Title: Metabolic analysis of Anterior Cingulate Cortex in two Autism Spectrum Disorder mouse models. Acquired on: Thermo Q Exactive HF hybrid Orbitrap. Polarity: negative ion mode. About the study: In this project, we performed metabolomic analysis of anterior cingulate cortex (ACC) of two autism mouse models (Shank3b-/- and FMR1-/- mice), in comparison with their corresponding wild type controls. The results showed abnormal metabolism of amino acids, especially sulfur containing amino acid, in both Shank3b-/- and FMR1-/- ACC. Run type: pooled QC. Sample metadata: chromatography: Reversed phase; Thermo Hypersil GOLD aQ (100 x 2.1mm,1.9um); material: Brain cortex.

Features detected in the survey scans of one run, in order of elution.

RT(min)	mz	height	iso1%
1.15	207.0150	5.8e5	-
1.15	212.9109	5.1e5	-
1.15	241.0601	4.8e5	-
1.15	362.0502	4.5e5	-
1.15	303.0131	4.5e5	-
1.15	379.9774	4.2e5	-
1.15	456.0534	4.2e5	-
1.15	393.9932	3.7e5	-
1.15	473.0824	3.5e5	-
1.15	363.9964	3.3e5	-
1.15	262.9851	3.2e5	-
1.15	346.9127	2.9e5	-
1.15	214.9066	2.1e5	-
1.15	232.0110	1.5e5	-
1.17	378.9825	1.2e6	-
1.17	386.9275	1.1e6	-
1.17	326.9895	1.0e6	-
1.17	272.0184	1.0e6	-
1.17	286.9253	8.6e5	-
1.17	337.0426	8.5e5	-
1.17	387.0454	8.1e5	-
1.17	196.0228	7.2e5	-
1.17	300.9411	5.5e5	-
1.17	384.9030	4.2e5	-
1.17	158.9255	4.0e5	-
1.17	189.0523	4.0e5	-
1.17	199.0019	3.9e5	-
1.17	174.8538	3.8e5	-
1.17	173.2334	3.7e5	-
1.17	174.7387	3.7e5	-
1.17	364.9453	3.6e5	-
1.17	285.9283	3.6e5	-
1.17	173.3471	3.5e5	-
1.17	250.9944	2.7e5	-
1.17	299.9431	2.6e5	-
1.17	435.9425	2.0e5	-
1.17	112.0408	1.2e6	-
1.17	248.9693	1.2e6	-
1.17	434.8658	1.1e6	-
1.17	230.0076	1.1e6	-
1.17	256.0444	1.1e6	-
1.17	292.9241	1.0e6	-
1.17	429.9336	9.6e5	-
1.17	345.0346	9.4e5	-
1.17	315.9814	8.1e5	-
1.17	300.0497	7.5e5	-
1.17	333.0602	6.8e5	-
1.17	309.0475	6.4e5	-
1.17	359.0507	6.1e5	-
1.17	363.9827	5.8e5	-
1.17	304.9242	5.7e5	-
1.17	378.0133	5.4e5	-
1.17	336.0016	5.0e5	-
1.17	455.9258	4.8e5	-
1.17	475.9906	4.7e5	-
1.17	394.9564	4.4e5	-
1.17	140.9770	4.3e5	-
1.17	348.9716	4.3e5	-
1.17	145.0982	4.1e5	-
1.17	171.0069	4.1e5	-
1.17	477.9081	4.0e5	-
1.17	258.0388	3.6e5	-
1.17	324.0110	3.6e5	-
1.17	247.9715	3.6e5	-
1.17	463.0365	3.3e5	-
1.17	296.8951	3.2e5	-
1.17	381.0323	2.7e5	-
1.17	165.0197	2.6e5	-
1.17	335.0037	2.5e5	-
1.17	302.0501	2.3e5	-
1.17	321.9859	2.0e5	-
1.19	228.0495	1.2e6	-
1.19	214.0339	1.2e6	-
1.19	275.9451	1.1e6	21
1.19	401.9385	1.1e6	-
1.19	331.0559	9.9e5	-
1.19	277.0329	9.4e5	-
1.19	303.0242	8.4e5	-
1.19	289.9457	8.3e5	-
1.19	368.8359	7.9e5	-
1.19	387.9228	7.7e5	-
1.19	222.0154	7.4e5	-
1.19	295.0319	7.1e5	-
1.19	395.9044	6.4e5	-
1.19	164.9576	5.6e5	-
1.19	236.0158	4.8e5	-
1.19	250.0314	4.4e5	-
1.19	339.0217	4.4e5	-
1.19	133.0276	4.4e5	-
1.19	273.0387	3.9e5	-
1.19	353.0376	3.8e5	-
1.19	379.9566	3.6e5	-
1.19	323.0788	3.5e5	-
1.19	205.0357	3.4e5	-
1.19	325.0216	3.4e5	-
1.19	298.9324	3.4e5	-
1.19	447.0629	3.1e5	-
1.19	174.8515	3.1e5	-
1.19	439.9219	3.0e5	-
1.19	234.9009	3.0e5	-
